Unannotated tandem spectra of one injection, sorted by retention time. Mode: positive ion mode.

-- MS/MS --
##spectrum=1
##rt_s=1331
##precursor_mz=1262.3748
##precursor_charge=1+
m/z	Relative (%)
1175.1133	100
1074.3502	92
1211.8865	44
1203.2632	34
444.4161	32
778.5088	31
923.5786	25
715.4650	22
1032.6267	17
1175.8647	16
1215.6963	14
1227.7245	9
1226.8065	8
833.8333	8

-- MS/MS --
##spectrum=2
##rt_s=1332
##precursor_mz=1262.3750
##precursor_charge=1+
m/z	Relative (%)
1174.3064	100
1177.9257	49
506.2472	48
970.8603	31
598.4854	30
577.4275	27
1173.4097	26
487.1960	25
826.6756	24
1142.8795	21
1213.0995	18
1246.2083	18
1236.9930	12
1171.0127	10
996.3222	7
914.9050	6
933.6336	5

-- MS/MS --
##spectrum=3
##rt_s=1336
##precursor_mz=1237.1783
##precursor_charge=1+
m/z	Relative (%)
1188.9666	100
1130.9954	71
1221.1461	41
1203.0255	37
1101.0356	29
1205.0945	29
1115.1241	25
1220.4199	22
1026.9598	6
1114.4395	5
1203.8864	5
1222.0059	4
1100.2030	3
1152.7905	3
1129.3295	3
1012.9394	2

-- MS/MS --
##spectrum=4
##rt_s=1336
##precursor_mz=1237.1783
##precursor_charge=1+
m/z	Relative (%)
1188.1829	100
1130.1948	72
1220.2733	54
1202.2780	48
1100.1986	32
1204.0129	32
1114.2777	30
1187.5084	16
1219.3846	14
1129.1558	13
1201.6460	10
1099.1729	7
1113.3291	5
1026.1150	5
1200.7593	4

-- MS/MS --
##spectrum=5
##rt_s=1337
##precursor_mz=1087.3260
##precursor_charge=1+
m/z	Relative (%)
1039.2310	100
429.2233	43
1062.3341	34
1003.4886	25
1038.2601	23
856.3007	21
503.2211	21
750.3815	19
1051.8682	17
280.9889	17
355.8564	16
355.0613	15
739.7087	14
505.0417	13
265.0421	13
1069.5823	12
250.7334	12
999.8067	12
798.9553	12
801.4501	12
430.0412	11
840.7801	11

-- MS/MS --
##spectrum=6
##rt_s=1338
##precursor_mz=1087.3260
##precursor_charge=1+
m/z	Relative (%)
1038.3341	100
355.1446	41
1052.2030	32
903.7797	30
1037.0302	28
504.2548	20
429.0809	19
1072.5341	16
503.2421	16
1057.7937	13
760.8179	11
295.2079	10
446.3978	10
593.2768	9
550.4695	8
281.1284	8
729.7557	8
725.1009	8
969.6318	8
905.3719	7
957.5270	7
611.2059	7

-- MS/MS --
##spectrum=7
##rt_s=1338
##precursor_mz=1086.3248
m/z	Relative (%)
1037.0802	100
1051.2454	91
355.1610	49
429.2357	32
503.1006	28
281.1205	26
1004.1835	21
1009.0422	18
1035.3644	17
1028.4828	16
1023.7655	14
444.9866	13
997.8644	12
576.9705	11
1013.4810	11
992.0558	11
311.1735	10
1027.6035	10
1029.1028	9
798.9375	9
1042.9191	9
897.7369	9

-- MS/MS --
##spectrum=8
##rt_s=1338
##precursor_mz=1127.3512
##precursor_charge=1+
m/z	Relative (%)
1075.8138	100
1091.9338	64
1069.8842	62
1109.8201	61
998.8718	59
1040.0044	39
1110.9014	37
429.2352	37
1067.9222	36
968.4596	35
1074.9137	33
966.2490	30
864.2157	26
878.2022	25
1027.5876	25
725.5782	24
1016.8074	23
871.5216	21
804.6010	21
807.8253	20
1068.6897	17
1084.9777	15

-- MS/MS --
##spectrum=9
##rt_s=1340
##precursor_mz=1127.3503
m/z	Relative (%)
1110.3379	100
1078.8113	74
1109.0665	64
1119.2797	63
1039.2345	60
1074.9229	58
1011.7839	51
894.6147	49
1042.2916	49
1076.8221	43
940.7067	39
877.0050	38
905.1645	34
1088.9613	33
872.0260	32
1058.5387	31
379.1710	30
941.8981	30
807.7763	28
486.8822	26
780.0195	25
354.9347	24

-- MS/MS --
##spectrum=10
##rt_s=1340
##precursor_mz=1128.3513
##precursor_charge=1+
m/z	Relative (%)
505.3987	100
481.4068	86
1111.7980	53
1112.9220	43
782.5198	40
809.7924	36
925.8528	36
395.4612	35
1098.8461	33
1045.9340	30
980.4664	28
810.8464	28
830.9852	26
1100.8925	26
1072.7666	25
808.8516	25
769.6514	25
825.7670	25
482.5576	24
490.1620	22
1083.0643	22
1056.1377	21

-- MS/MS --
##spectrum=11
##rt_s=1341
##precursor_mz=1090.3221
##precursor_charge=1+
m/z	Relative (%)
344.0606	100
1041.4152	80
1057.2797	70
430.0334	67
851.4639	52
836.2005	49
1055.4740	41
965.0447	35
1073.7711	33
801.3191	32
264.3290	30
433.2514	29
505.1319	28
788.9257	27
1052.8105	26
1071.9257	26
552.6292	23
1014.0585	19
740.7610	19
862.6894	18
770.6321	18
1031.3176	17

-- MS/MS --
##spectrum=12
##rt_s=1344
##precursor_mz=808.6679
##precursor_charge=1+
m/z	Relative (%)
625.5745	100
184.0739	78
262.2531	37
749.5730	29
624.5795	17
146.9822	16
790.4579	10
264.2701	9
202.7878	7
331.2206	6
524.5086	6
94.0540	6
451.4910	6
129.1619	6
203.2049	5
680.2271	5
101.9086	5
109.1449	5
91.9591	5
105.0798	5

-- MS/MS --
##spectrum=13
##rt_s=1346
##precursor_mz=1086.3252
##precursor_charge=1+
m/z	Relative (%)
1070.1584	100
1054.1180	50
999.1917	20
1002.5464	19
429.1859	14
1038.3862	11
502.9961	11
1026.4897	9
1011.7175	9
966.3080	9
1027.7458	8
739.5206	8
945.5395	8
774.8734	8
852.4479	8
1029.6196	7
1006.4603	7
825.8824	7
786.4678	6
1068.7670	6
853.7474	6
1003.1800	5

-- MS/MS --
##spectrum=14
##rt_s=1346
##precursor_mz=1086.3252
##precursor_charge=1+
m/z	Relative (%)
1053.0476	100
1069.1527	97
1067.8531	81
1001.6992	79
1027.1095	43
998.0296	35
503.1352	31
1050.7413	28
646.5300	25
965.0461	24
1037.1239	23
1042.7201	21
1069.8495	20
701.2781	18
902.6808	18
601.6823	17
984.0367	16
1017.5815	16
968.2648	15
804.6522	15
998.9346	15
1010.5212	15

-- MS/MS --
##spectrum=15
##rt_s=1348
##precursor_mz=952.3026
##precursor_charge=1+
m/z	Relative (%)
903.3294	100
902.5187	14
237.0852	13
681.2385	5
607.2252	3

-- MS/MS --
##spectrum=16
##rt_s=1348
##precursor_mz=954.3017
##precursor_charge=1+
m/z	Relative (%)
237.0800	100
238.0806	24
239.0766	20
311.0987	5
223.0643	5
163.0610	5
207.0694	3
312.1000	2

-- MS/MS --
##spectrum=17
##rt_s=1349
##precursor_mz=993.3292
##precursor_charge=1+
m/z	Relative (%)
184.0738	100
728.9244	16
594.9362	9
638.4589	7
221.0849	7
740.6251	7
134.9027	6
239.0918	6
149.0445	6
171.8210	6
504.1451	6
119.9890	6
138.9906	5
178.9827	5
833.5039	5
90.1172	5
259.2857	5
125.1390	5
236.1825	5
442.8895	5
232.0424	5
139.0045	5

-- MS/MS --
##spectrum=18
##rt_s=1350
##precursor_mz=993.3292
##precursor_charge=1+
m/z	Relative (%)
905.1738	100
975.7988	52
831.1085	28
974.9453	25
976.8330	19
907.5436	19
904.5594	13
908.6205	12
935.8249	11
933.7584	10
932.6595	8
705.4384	8
822.7634	8
827.7181	7
823.6851	6
853.6725	6
956.3017	5
817.1393	5
934.7246	4
927.9990	4
957.0756	4
743.1065	4

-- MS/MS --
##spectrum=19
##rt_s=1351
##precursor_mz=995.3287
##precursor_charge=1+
m/z	Relative (%)
907.2178	100
906.5742	47
935.7256	42
977.9354	34
976.9679	26
833.0660	25
910.0698	21
879.5325	21
908.0973	17
951.5732	15
984.1731	13
698.1470	13
832.1123	12
937.8768	12
934.6613	12
297.2697	10
220.9612	9
682.6408	9
683.3624	9
931.5072	9
835.9310	9
707.5676	8

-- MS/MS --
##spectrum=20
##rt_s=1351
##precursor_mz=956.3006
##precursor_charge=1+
m/z	Relative (%)
237.0801	100
239.0766	53
238.0808	43
240.0778	8
163.0611	5
223.0643	5
311.0998	4
313.0953	3
241.0723	3
207.0689	3
225.0596	3
224.0655	2
312.0981	2

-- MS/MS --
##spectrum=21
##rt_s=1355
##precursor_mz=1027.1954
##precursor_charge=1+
m/z	Relative (%)
730.9232	100
149.0452	79
221.0849	52
729.9268	36
596.9381	31
147.0661	26
656.9042	25
595.9402	24
728.9235	21
462.9511	20
281.0513	19
594.9396	19
534.9720	18
536.9707	18
460.9535	18
744.9764	18
400.9833	18
225.0430	17
535.9703	14
670.9510	12
655.8951	11
222.0842	10

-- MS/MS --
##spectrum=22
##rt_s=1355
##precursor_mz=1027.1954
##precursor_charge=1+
m/z	Relative (%)
995.2006	100
1011.1423	26
907.1959	17
994.3404	16
1010.2398	4
906.2961	3
921.1180	2
774.5615	2

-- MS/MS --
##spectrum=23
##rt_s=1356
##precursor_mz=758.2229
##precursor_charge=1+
m/z	Relative (%)
281.0521	100
341.0189	70
299.0626	58
149.0453	53
415.0381	52
221.0851	46
359.0297	43
355.0710	41
225.0436	25
283.2639	17
147.0661	16
429.0902	16
309.2798	16
344.9774	14
239.0958	12
326.9667	11
207.0331	10
285.0106	10
475.0057	7
266.9998	6
400.9856	6
167.0559	5

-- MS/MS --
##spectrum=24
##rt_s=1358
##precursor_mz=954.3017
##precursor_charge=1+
m/z	Relative (%)
237.0801	100
238.0806	23
239.0765	19
311.0983	5
163.0612	4
223.0650	4
207.0696	3

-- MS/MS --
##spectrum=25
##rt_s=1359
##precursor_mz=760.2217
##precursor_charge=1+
m/z	Relative (%)
281.0522	100
149.0453	71
341.0190	60
221.0851	57
299.0625	54
282.0527	39
283.0493	38
343.0166	36
417.0359	36
359.0298	33
355.0708	33
342.0195	32
415.0381	32
147.0662	29
225.0440	28
357.0684	24
361.0269	24
300.0630	22
416.0390	22
360.0302	21
301.0600	21
356.0713	18

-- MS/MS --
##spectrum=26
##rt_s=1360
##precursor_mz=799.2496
m/z	Relative (%)
184.0868	100
781.6917	18
739.5575	10
740.5430	3

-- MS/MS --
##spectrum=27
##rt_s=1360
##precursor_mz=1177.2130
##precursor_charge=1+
m/z	Relative (%)
1143.2349	100
1129.1952	78
1041.1810	60
1142.6190	33
1161.2682	23
967.1927	17
1055.2358	15
1145.2134	15
1071.1494	14
1040.0581	13
953.0610	9
1127.9380	6
1141.4059	5
1160.4941	5
966.0961	4
549.3290	4
1144.4127	3
1140.0066	3
1135.2913	3
1054.1589	3
854.7986	3
1070.2197	3

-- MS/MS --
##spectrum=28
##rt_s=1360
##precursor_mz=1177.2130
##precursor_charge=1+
m/z	Relative (%)
1142.0330	100
1128.1614	65
1040.0231	61
1160.0466	18
1144.1234	17
966.1432	14
1127.4927	14
1038.9955	13
1054.1051	12
965.0464	7
1159.1425	7
1070.1010	6
951.9813	6
1069.1305	4
1140.6042	4
1128.8883	3
892.0225	3
950.9749	3
1142.9452	2
1053.1682	2

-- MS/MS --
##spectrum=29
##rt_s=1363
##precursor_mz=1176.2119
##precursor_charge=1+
m/z	Relative (%)
1141.2773	100
1127.1862	99
1039.2113	81
1140.6113	52
1143.2096	30
951.1364	18
1053.2120	17
1159.1283	17
1069.1488	17
965.1151	16
1158.0486	10
821.8256	7
1115.9756	6
1038.0450	5
877.1354	4
1069.9960	4
1142.0522	4
1075.4199	3
1091.5859	3
817.0958	3
861.7653	3
859.5539	3

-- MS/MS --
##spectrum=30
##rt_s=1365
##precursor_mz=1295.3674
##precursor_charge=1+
m/z	Relative (%)
1261.3452	100
503.3185	27
1260.6885	26
355.1956	25
429.1838	23
341.1170	19
1260.0303	18
371.2474	10
357.1431	9
281.0955	8
1258.9827	8
299.3072	7
890.5612	7
373.1381	6
431.0954	5
369.0487	5
326.9469	5
1022.5995	5
1210.8467	5
343.1068	5
1146.6799	5
505.1920	5

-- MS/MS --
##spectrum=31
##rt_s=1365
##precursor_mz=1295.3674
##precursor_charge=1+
m/z	Relative (%)
1260.2889	100
429.1675	39
355.1046	31
430.1566	24
1259.3684	20
341.0391	15
503.3218	12
281.0592	12
1258.1232	8
371.2109	7
356.0846	6
577.1245	6
504.1588	6
445.2657	6
1244.0868	5
1210.7142	5
1157.2052	5
1276.8491	5
342.1632	4
267.0767	4
359.1088	4
1278.1047	3

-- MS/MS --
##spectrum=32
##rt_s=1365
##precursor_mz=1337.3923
m/z	Relative (%)
1306.3871	100
1315.6473	74
1318.8494	70
1085.9694	66
1233.6530	62
1300.8348	58
964.9231	56
1290.8142	51
1059.9816	48
1252.8739	46
796.8878	44
1039.4120	39
1189.9683	32
1165.8003	31
438.9675	27
997.4403	25
1186.5859	22
1087.0658	22
1175.1521	20
795.6025	18
1320.8862	17
1304.8971	17

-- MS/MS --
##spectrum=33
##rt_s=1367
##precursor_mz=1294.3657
m/z	Relative (%)
1259.3503	100
354.9883	62
429.1507	61
503.1066	33
1258.2321	31
341.1191	21
1163.8756	15
1220.2985	15
281.1429	10
1210.0330	10
635.3993	8
577.2941	8
1021.0809	8
267.1154	7
1208.2983	7
931.1240	7
1242.2565	7
1020.0923	6
1237.1393	6
445.1826	6
799.4386	6
1262.6403	6

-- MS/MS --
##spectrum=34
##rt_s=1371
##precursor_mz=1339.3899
m/z	Relative (%)
1254.7317	100
1166.7247	74
1281.5176	69
1276.2686	65
1233.6039	60
1176.9441	58
1057.8885	47
1320.6315	46
1319.8571	41
1078.7994	35
1195.9150	34
976.3494	33
1285.6150	32
1250.3094	32
1004.7635	28
1282.5969	28
1088.8687	27
1193.7926	27
1236.3551	27
1303.9692	26
1115.0718	24
893.7673	22

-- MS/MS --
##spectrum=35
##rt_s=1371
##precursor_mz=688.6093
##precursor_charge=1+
m/z	Relative (%)
283.2993	100
671.5568	25

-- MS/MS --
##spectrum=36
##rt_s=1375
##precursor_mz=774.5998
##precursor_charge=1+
m/z	Relative (%)
197.9988	100
183.9957	11
689.5320	10
757.6602	3

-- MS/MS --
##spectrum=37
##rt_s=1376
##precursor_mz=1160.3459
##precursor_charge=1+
m/z	Relative (%)
1112.3656	100
355.1258	52
429.1119	41
1126.1484	35
430.1343	32
1120.4104	21
356.1763	19
813.7643	19
341.1288	17
281.0782	14
1143.0848	13
503.2130	12
1101.9930	12
878.9238	11
812.9296	11
1124.6182	10
1111.4347	10
491.3479	10
1031.8975	10
534.5641	9
359.0084	9
1115.0181	8

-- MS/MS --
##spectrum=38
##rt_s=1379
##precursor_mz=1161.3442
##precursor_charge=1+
m/z	Relative (%)
1114.2245	100
1137.5602	29
428.8712	28
876.3147	25
812.4050	17
798.7806	16
1144.8621	16
357.1784	15
534.3187	14
1105.6262	12
1064.6848	12
281.0046	11
269.2023	11
356.2337	10
835.7714	10
431.1700	10
1078.8820	10
851.5082	9
429.9536	9
805.2134	8
503.0807	8
1112.5114	7

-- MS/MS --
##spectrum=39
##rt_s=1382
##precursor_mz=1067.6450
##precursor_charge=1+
m/z	Relative (%)
899.4589	100
955.5213	100
843.3961	82
787.3344	20
1011.5831	17

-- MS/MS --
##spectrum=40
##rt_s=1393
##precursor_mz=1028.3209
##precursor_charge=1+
m/z	Relative (%)
237.0801	100
238.0807	23
239.0766	14
223.0644	6
207.0692	5
311.0990	5
163.0610	4

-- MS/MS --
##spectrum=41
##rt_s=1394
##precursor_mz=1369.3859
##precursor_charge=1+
m/z	Relative (%)
1335.4708	100
429.0497	44
355.0042	44
1334.6173	35
1333.8500	22
430.3202	21
1319.2823	19
503.2770	16
356.1038	14
431.0885	12
505.1562	9
281.1394	9
340.9897	8
343.1015	7
504.1172	7
373.1839	7
357.2125	7
1333.0466	6
371.0766	6
325.1220	5
445.1683	5
342.0440	5

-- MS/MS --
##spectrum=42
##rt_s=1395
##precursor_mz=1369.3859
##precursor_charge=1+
m/z	Relative (%)
1334.4138	100
429.1643	45
1333.5442	42
356.1268	28
355.1682	28
430.2058	26
1332.6101	24
503.1584	20
504.2385	15
1351.9135	15
445.0848	13
340.9544	11
1318.1245	10
281.0585	7
1116.6313	7
325.0779	6
835.7698	5
873.4032	5
576.8298	5
446.2838	5
371.1351	5
758.1592	4

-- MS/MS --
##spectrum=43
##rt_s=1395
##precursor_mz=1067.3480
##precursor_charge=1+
m/z	Relative (%)
1011.5677	100
955.7951	11
1056.8802	5
982.8207	4
1048.6786	3
1007.7067	3
838.1805	2
1049.7388	2
954.9636	2

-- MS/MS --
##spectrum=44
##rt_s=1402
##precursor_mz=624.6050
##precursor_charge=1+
m/z	Relative (%)
596.4563	100
606.6123	70
493.9042	69
568.3195	52
565.4254	39
337.4124	36
221.0847	35
616.3782	33
567.4664	31
566.6819	30
564.7642	29
172.0417	29
339.0794	29
524.5082	26
523.5115	25
492.5666	24
607.6175	24
495.2740	24
436.4186	23
340.2972	22
511.2649	21
536.0707	21

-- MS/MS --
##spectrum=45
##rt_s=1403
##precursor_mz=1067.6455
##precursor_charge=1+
m/z	Relative (%)
955.5204	100
899.4585	22
1011.5844	12
843.3959	4

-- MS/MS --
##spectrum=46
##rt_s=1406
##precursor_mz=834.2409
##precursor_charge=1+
m/z	Relative (%)
355.0713	100
221.0850	71
357.0688	70
281.0522	63
149.0453	51
356.0720	48
299.0624	37
341.0191	29
225.0440	25
283.0488	24
285.0110	23
282.0529	21
417.0364	20
415.0396	19
239.0961	17
147.0663	16
343.0164	15
359.0309	15
222.0862	14
342.0200	14
266.9998	13
400.9862	13

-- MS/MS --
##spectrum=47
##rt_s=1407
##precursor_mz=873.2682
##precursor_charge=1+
m/z	Relative (%)
309.3613	100
711.6652	94
710.6678	86
813.6453	62
855.7347	54
814.7606	44
812.7838	33
788.7322	32
810.8727	30
310.3629	26
856.6929	23
565.7191	23
854.8089	23
712.7340	21
815.6354	21
504.3173	19
837.8809	18
796.9007	17
657.6201	16
785.6606	16
611.3596	15
836.4870	15

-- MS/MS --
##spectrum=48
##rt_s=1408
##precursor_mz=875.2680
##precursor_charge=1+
m/z	Relative (%)
815.7191	100
857.7977	81
712.6887	80
816.6901	76
540.3569	51
856.9633	48
740.6171	35
787.4225	32
523.5918	31
309.3578	31
817.8570	27
839.6802	26
311.2532	24
653.5512	21
827.9123	21
714.0233	21
692.7867	21
830.6176	21
304.2930	20
793.7742	20
551.2841	18
236.1890	18

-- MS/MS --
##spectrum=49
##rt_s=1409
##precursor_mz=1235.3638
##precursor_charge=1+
m/z	Relative (%)
1187.5077	100
1186.8683	70
1201.4753	31
429.1664	26
355.1213	25
431.1673	23
504.2444	21
356.1055	20
505.1175	19
430.1991	18
503.1581	16
341.0347	15
1171.5125	11
370.9210	9
669.4001	8
357.0412	7
947.2343	7
1191.6102	7
725.3952	6
281.1898	6
1151.9960	6
1178.4249	6

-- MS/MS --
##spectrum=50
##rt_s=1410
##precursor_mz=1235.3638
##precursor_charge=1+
m/z	Relative (%)
1186.2771	100
1185.3679	28
355.0834	23
1184.3969	20
429.2122	19
504.0770	17
430.1764	13
503.0330	12
1200.2686	11
264.9876	9
342.0595	8
281.2059	8
445.2629	6
326.9488	6
885.5261	5
830.1925	5
1176.8887	5
577.3773	5
1197.8500	4
1084.6997	4
1085.9431	4
912.6166	4

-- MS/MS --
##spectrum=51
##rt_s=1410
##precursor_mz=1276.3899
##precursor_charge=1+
m/z	Relative (%)
1259.7690	100
1189.2206	60
929.8871	38
628.0226	38
1233.3892	37
916.8951	36
1161.7207	35
1213.6639	35
1224.0974	35
993.2154	30
1258.6379	28
1193.1857	28
651.3064	27
945.8229	27
1238.8900	26
1235.8473	25
838.5667	19
592.1004	19
1026.8920	17
1041.0010	17
1241.9827	14
856.0777	11

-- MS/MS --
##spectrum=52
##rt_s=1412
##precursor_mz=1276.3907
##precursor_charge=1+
m/z	Relative (%)
1188.1958	100
1145.2466	95
1066.7059	48
946.6449	47
1218.0029	43
1190.9548	34
1212.7740	33
1216.7903	33
1228.5436	28
1258.7317	27
1234.3507	24
967.5812	23
1218.7227	22
657.3608	21
1173.5189	21
625.9369	21
1153.9432	20
1191.8661	19
1241.3177	18
892.0563	14
836.6146	14
1237.8563	14

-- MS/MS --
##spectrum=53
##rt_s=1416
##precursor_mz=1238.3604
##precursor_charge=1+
m/z	Relative (%)
1189.4816	100
1180.4966	90
1176.0088	64
1157.0574	54
1221.0453	51
1177.7657	45
563.1108	37
1219.8143	34
505.4285	34
890.8244	33
1153.2701	33
1197.0430	32
354.9692	30
1149.8182	25
912.6434	23
1174.5074	22
1181.1890	21
1114.9857	21
479.2664	17
1079.6914	17
1164.9690	17
1186.7955	16

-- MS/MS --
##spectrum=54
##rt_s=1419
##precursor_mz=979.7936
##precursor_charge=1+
m/z	Relative (%)
979.7853	100
944.8255	43
961.8202	30
850.6968	17
960.9244	12
851.7824	12
691.5867	10
921.6028	9
919.7582	8
490.3655	6
942.9686	5
311.3210	5
962.7697	5
836.0398	5
491.4878	5
693.5390	5
950.0471	4
876.6360	4
937.1520	4
891.0909	4
916.6976	4
679.5602	4

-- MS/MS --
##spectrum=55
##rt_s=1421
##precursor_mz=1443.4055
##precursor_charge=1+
m/z	Relative (%)
1409.3910	100
1408.7599	91
355.0840	74
1407.9135	57
429.1790	49
341.0367	40
503.2487	37
431.0472	31
355.9990	29
430.1334	28
504.2236	19
1393.0753	18
1426.0953	13
1406.2372	13
1169.8577	12
1187.4794	12
505.1547	11
326.7876	11
1386.7946	11
325.0675	11
371.2174	10
445.9241	9

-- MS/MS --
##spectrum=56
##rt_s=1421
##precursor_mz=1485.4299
m/z	Relative (%)
1426.3021	100
1387.7031	85
1455.5302	83
839.7593	81
1186.1824	72
1467.1206	67
1148.7728	64
834.7395	63
1422.3423	53
1181.5046	50
1447.8707	50
1479.3282	50
1334.9767	46
1466.3473	42
1283.5247	39
1401.3666	36
1176.9362	35
1429.9504	35
819.5251	34
1425.1771	34
1349.8772	32
1364.4761	31

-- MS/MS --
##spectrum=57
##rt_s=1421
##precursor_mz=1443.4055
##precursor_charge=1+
m/z	Relative (%)
1408.1989	100
1407.4617	47
429.1426	32
355.0215	28
503.0917	19
1169.8804	13
503.9764	12
355.9577	11
341.0245	11
430.1627	9
445.2484	9
1389.8787	7
578.2456	6
446.2664	6
1060.9695	5
1124.5250	5
342.0044	5
1405.9506	5
518.4570	5
1111.4656	4
371.3795	4
1405.1067	4

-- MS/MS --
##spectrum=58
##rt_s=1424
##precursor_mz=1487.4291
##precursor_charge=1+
m/z	Relative (%)
1428.9219	100
1469.0837	91
1455.7102	82
1138.1899	82
1153.3046	75
1450.0541	72
1374.8961	68
1139.2003	60
1401.9698	56
1424.7114	55
1453.1625	53
1133.8553	52
1083.1132	47
1065.7910	47
1040.6068	43
1421.4250	41
1443.1331	40
958.9984	39
1452.4980	38
1464.7386	37
1451.2562	35
1470.1205	34

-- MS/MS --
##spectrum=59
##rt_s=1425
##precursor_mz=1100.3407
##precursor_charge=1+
m/z	Relative (%)
237.0798	100
223.0642	10
311.0985	8
207.0693	5
657.5165	5
505.3550	4
286.1102	3
355.0791	3
225.0444	3
598.8624	3
221.0842	3
824.7291	3
180.8985	3
385.2806	3
121.1606	3
271.2277	3
100.0364	3
188.7795	3
136.9520	3
175.0457	3
579.5836	3
102.9960	2

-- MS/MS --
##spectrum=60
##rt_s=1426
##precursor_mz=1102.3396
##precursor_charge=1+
m/z	Relative (%)
237.0799	100
238.0814	19
239.0753	11
223.0635	10
547.1893	4
380.4604	4
638.4946	4
311.0971	4
131.9453	3
1084.8459	3
711.6365	3
461.2192	3
729.3937	3
442.7365	3
692.3615	3
620.3565	3
115.9323	3

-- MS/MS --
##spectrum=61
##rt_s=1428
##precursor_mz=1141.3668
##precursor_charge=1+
m/z	Relative (%)
1093.9896	100
1084.0651	93
1058.0411	78
1082.0646	64
1106.2417	50
1082.8018	50
1123.8033	48
828.5912	46
849.6973	41
853.9962	41
858.8140	34
1086.9310	32
1060.6826	28
1102.4408	25
1065.7045	24
771.7786	23
797.4222	22
857.8596	20
1054.1188	20
1084.7849	18
1089.8710	18
758.5016	17

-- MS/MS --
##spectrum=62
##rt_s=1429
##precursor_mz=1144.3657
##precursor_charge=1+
m/z	Relative (%)
1087.0327	100
1059.9008	75
1093.5189	55
1127.0435	52
727.4106	42
823.7252	39
1135.7217	39
1108.8812	34
640.1631	32
515.5483	30
1028.9674	29
711.7089	28
1126.2565	28
713.3303	26
1111.4607	22
1044.0863	21
1001.8995	20
860.7717	19
1085.4490	19
994.4532	19
811.2933	19
721.7994	19

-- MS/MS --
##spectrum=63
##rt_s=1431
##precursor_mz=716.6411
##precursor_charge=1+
m/z	Relative (%)
311.2822	100
283.2676	87
699.4916	38
311.8920	2

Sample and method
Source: Homo sapiens
Instrument: LTQ Velos ETD
Clinical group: reference population (no known metabolic disease)
Material: cerebrospinal fluid
Method: lipidomics LC-MS/MS positive mode
Title: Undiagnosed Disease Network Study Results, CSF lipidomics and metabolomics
